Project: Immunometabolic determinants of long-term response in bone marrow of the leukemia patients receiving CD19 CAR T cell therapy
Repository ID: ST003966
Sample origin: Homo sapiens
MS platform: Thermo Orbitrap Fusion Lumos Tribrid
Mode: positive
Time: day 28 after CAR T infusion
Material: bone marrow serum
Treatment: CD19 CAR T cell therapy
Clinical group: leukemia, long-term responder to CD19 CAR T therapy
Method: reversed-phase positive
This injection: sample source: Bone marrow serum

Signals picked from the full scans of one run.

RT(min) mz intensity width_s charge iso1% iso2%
11.48 404.228 1.3e6 20 - - -
11.48 222.149 8.3e5 15 - - -
11.48 483.328 7.8e5 16 - - -
11.48 161.970 6.9e5 10 - - -
11.49 300.181 1.6e6 21 - - -
11.49 377.167 1.5e6 32 - - -
11.49 288.181 1.2e6 29 - - -
11.49 733.515 1.1e6 7 - - -
11.49 350.326 7.8e5 9 - - -
11.49 791.554 7.5e5 6 - - -
11.49 908.628 7.4e5 5 - - -
11.49 542.478 7.4e5 5 - - -
11.49 135.117 6.8e5 29 - - -
11.50 316.212 1.4e6 28 - - -
11.50 294.134 9.9e5 30 - - -
11.50 753.527 9.5e5 10 - - -
11.51 286.165 7.0e5 7 - - -
11.52 228.196 6.9e5 26 - - -
11.53 468.441 2.4e6 3 1 33 -
11.53 762.533 9.2e5 9 - - -
11.53 445.366 7.9e5 2 - - -
11.53 165.091 7.6e5 25 - - -
11.54 249.148 3.7e6 3 - - -
11.54 341.305 1.8e6 3 - - -
11.54 190.999 1.4e6 3 - - -
11.54 423.384 1.4e6 4 - - -
11.54 711.503 1.0e6 2 - - -
11.54 405.373 1.0e6 9 - - -
11.54 689.492 8.6e5 4 - - -
11.55 820.771 7.1e5 7 - - -
11.56 674.483 1.1e6 3 - - -
11.56 610.184 1.1e6 8 - - -
11.57 623.453 1.3e6 3 - - -
11.57 645.465 1.0e6 3 - - -
11.57 767.536 9.4e5 15 - - -
11.57 537.192 7.6e5 3 - - -
11.58 100.510 6.2e6 10 - - -
11.59 583.255 4.2e6 3 - - -
11.59 581.240 3.2e6 3 1 49 -
11.59 283.108 2.0e6 2 - - -
11.59 642.189 2.0e6 3 1 33 -
11.59 1169.531 1.6e6 2 - - -
11.59 607.253 1.5e6 2 1 35 -
11.59 601.440 1.3e6 3 - - -
11.59 284.116 9.2e5 2 - - -
11.59 641.191 8.5e5 3 - - -
11.60 579.426 8.7e5 2 - - -
11.61 563.428 4.8e6 4 - - -
11.62 190.001 8.7e5 4 - - -
11.62 793.507 8.6e5 3 - - -
11.62 269.661 7.8e5 3 - - -
11.63 249.148 4.8e6 6 - - -
11.63 249.647 3.3e6 6 - - -
11.63 178.290 2.7e6 6 - - -
11.63 747.590 8.8e5 5 - - -
11.63 788.552 7.6e5 2 - - -
11.63 685.435 7.2e5 6 - - -
11.64 547.435 7.3e5 10 - - -
11.64 778.559 7.0e5 3 2 89 -
11.65 387.276 6.3e6 4 - - -
11.65 376.342 5.6e6 2 - - -
11.65 739.606 5.1e6 3 1 46 -
11.65 566.430 4.3e6 3 - - -
11.65 746.085 2.4e6 3 2 96 -
11.65 250.145 1.9e6 5 2 30 -
11.65 575.467 1.8e6 9 1 38 -
11.65 267.268 1.4e6 4 - - -
11.65 745.585 1.1e6 3 - - -
11.65 774.542 1.1e6 5 - - -
11.65 768.553 8.4e5 11 1 77 -
11.67 284.295 2.9e6 3 1 25 -
11.67 591.460 2.5e6 7 1 35 -
11.67 569.431 1.3e6 3 - - -
11.67 523.435 1.0e6 5 - - -
11.68 122.096 6.6e6 3 - - -
11.68 371.101 4.1e6 3 1 26 -
11.68 355.070 3.9e6 3 1 24 -
11.68 593.477 1.6e6 6 - - -
11.68 445.120 1.5e6 3 - - -
11.68 295.116 1.3e6 3 - - -
11.68 223.064 1.3e6 2 - - -
11.68 429.089 9.6e5 2 - - -
11.69 656.226 4.7e6 2 1 64 -
11.69 248.059 1.1e6 2 - - -
11.69 310.311 1.0e6 3 - - -
11.71 428.264 6.8e5 62 - - -
11.72 595.493 2.4e6 12 1 46 -
11.72 125.090 2.4e6 2 - - -
11.72 559.472 1.4e6 17 - - -
11.73 111.519 5.2e6 11 - - -
11.73 178.287 2.4e6 2 - - -
11.73 537.192 8.7e5 6 - - -
11.75 748.525 7.6e5 27 - - -
11.76 577.483 3.8e6 12 - - -
11.77 612.520 2.3e6 11 - - -
11.77 279.232 2.0e6 6 - - -
11.77 640.551 1.8e6 14 1 38 -
11.77 560.475 7.7e5 15 - - -
11.77 284.186 7.2e5 33 - - -
11.78 652.412 7.2e5 14 - - -
11.79 618.479 3.8e6 11 - - -
11.79 297.243 8.8e5 8 - - -
11.80 178.289 2.5e6 2 - - -
11.80 578.486 1.6e6 9 - - -
11.80 388.269 1.3e6 66 - - -
11.80 372.238 1.1e6 63 - - -
11.80 613.523 9.5e5 10 - - -
11.80 435.347 8.8e5 6 - - -
11.81 597.449 9.5e5 20 - - -
11.83 563.428 8.5e5 6 - - -
11.87 178.290 2.3e6 3 - - -
11.88 505.425 6.8e5 14 - - -
11.89 100.510 3.9e6 21 - - -
11.89 573.450 7.5e5 18 - - -
11.90 1194.817 1.9e6 4 1 86 32
11.90 472.291 7.3e5 38 - - -
11.92 519.402 1.7e6 5 - - -
11.94 318.191 3.9e6 32 - - -
11.94 473.318 3.0e6 3 - - -
11.94 518.375 2.1e6 3 - - -
11.94 434.275 2.0e6 6 1 31 -
11.94 388.233 1.7e6 29 - - -
11.94 423.252 1.6e6 2 1 33 46
11.94 591.460 1.3e6 3 - - -
11.94 534.327 9.8e5 18 - - -
11.94 518.333 9.4e5 23 - - -
11.94 446.311 9.4e5 33 - - -
11.94 377.236 8.4e5 7 - - -
11.94 516.317 8.0e5 12 - - -
11.94 365.194 7.9e5 6 - - -
11.94 518.296 7.8e5 13 - - -
11.94 378.249 7.4e5 26 - - -
11.94 800.345 7.1e5 8 1 73 -
11.94 422.275 7.1e5 10 - - -
11.94 502.338 7.1e5 11 - - -
11.94 467.225 7.0e5 11 - - -
11.95 934.639 3.2e6 2 1 55 -
11.95 432.296 1.3e6 63 - - -
11.95 625.382 1.2e6 4 1 49 -
11.95 724.528 1.1e6 13 - - -
11.95 328.212 9.6e5 64 - - -
11.95 561.487 8.4e5 20 - - -
11.95 496.472 8.4e5 4 - - -
11.95 740.522 8.2e5 15 - - -
11.95 478.265 7.5e5 7 - - -
11.96 670.440 1.4e6 4 1 47 -
11.96 400.270 7.6e5 69 - - -
11.99 536.165 1.5e6 5 1 45 -
12.00 178.288 2.4e6 2 - - -
12.00 476.325 1.1e6 4 - - -
12.01 504.360 4.9e6 3 1 35 -
12.01 459.302 2.9e6 3 1 26 -
12.04 534.370 1.9e6 3 1 28 -
12.04 489.313 1.4e6 3 - - -
12.05 125.090 2.4e6 2 - - -
12.06 512.286 7.2e5 62 - - -
12.07 317.269 7.2e5 11 - - -
12.08 100.011 6.1e6 8 - - -
12.08 281.247 2.2e6 10 - - -
12.08 299.258 1.8e6 6 1 24 -
12.08 597.509 1.0e6 11 - - -
12.08 263.237 9.6e5 10 - - -
12.12 316.212 1.2e6 36 - - -
12.12 568.427 8.5e5 3 - - -
12.13 642.567 1.9e6 11 1 48 -
12.13 128.107 9.7e5 53 - - -
12.14 614.535 2.1e6 10 1 43 -
12.15 100.011 4.5e6 5 - - -
12.15 685.203 9.8e5 7 - - -
12.16 684.203 1.1e6 8 - - -
12.18 510.488 1.6e6 4 1 31 -
12.20 706.496 2.8e6 8 1 50 -
12.20 111.092 1.5e6 5 - - -
12.20 324.326 1.4e6 3 - - -
12.22 100.011 3.6e6 3 - - -
12.22 575.467 1.5e6 5 1 44 -
12.22 597.449 1.4e6 3 1 37 -
12.22 217.105 1.4e6 56 - - -
12.22 927.269 1.0e6 7 - - -
12.23 736.543 3.1e6 9 1 50 17
12.23 926.605 1.1e6 7 1 63 -
12.23 952.301 7.0e5 8 1 89 69
12.24 1370.956 1.3e6 5 1 113 50
12.24 721.507 9.6e5 9 1 47 -
12.24 607.391 6.6e6 8 1 40 8
12.24 850.251 4.1e6 6 - - -
12.24 924.269 3.1e6 7 1 72 60
12.24 551.328 1.9e6 7 1 32 -
12.24 878.282 1.2e6 6 - - -
12.24 747.530 7.8e5 7 2 70 -
12.25 685.436 6.1e6 8 1 48 12
12.25 851.252 3.7e6 5 1 78 42
12.25 730.245 3.0e6 3 1 67 58
12.25 355.070 1.4e6 4 - - -
12.25 879.283 1.2e6 5 1 60 39
12.25 429.089 1.2e6 3 - - -
12.25 703.508 9.0e5 5 2 65 -
12.25 1342.925 8.7e5 6 1 87 48
12.25 445.120 8.5e5 3 - - -
12.25 371.101 8.2e5 3 - - -
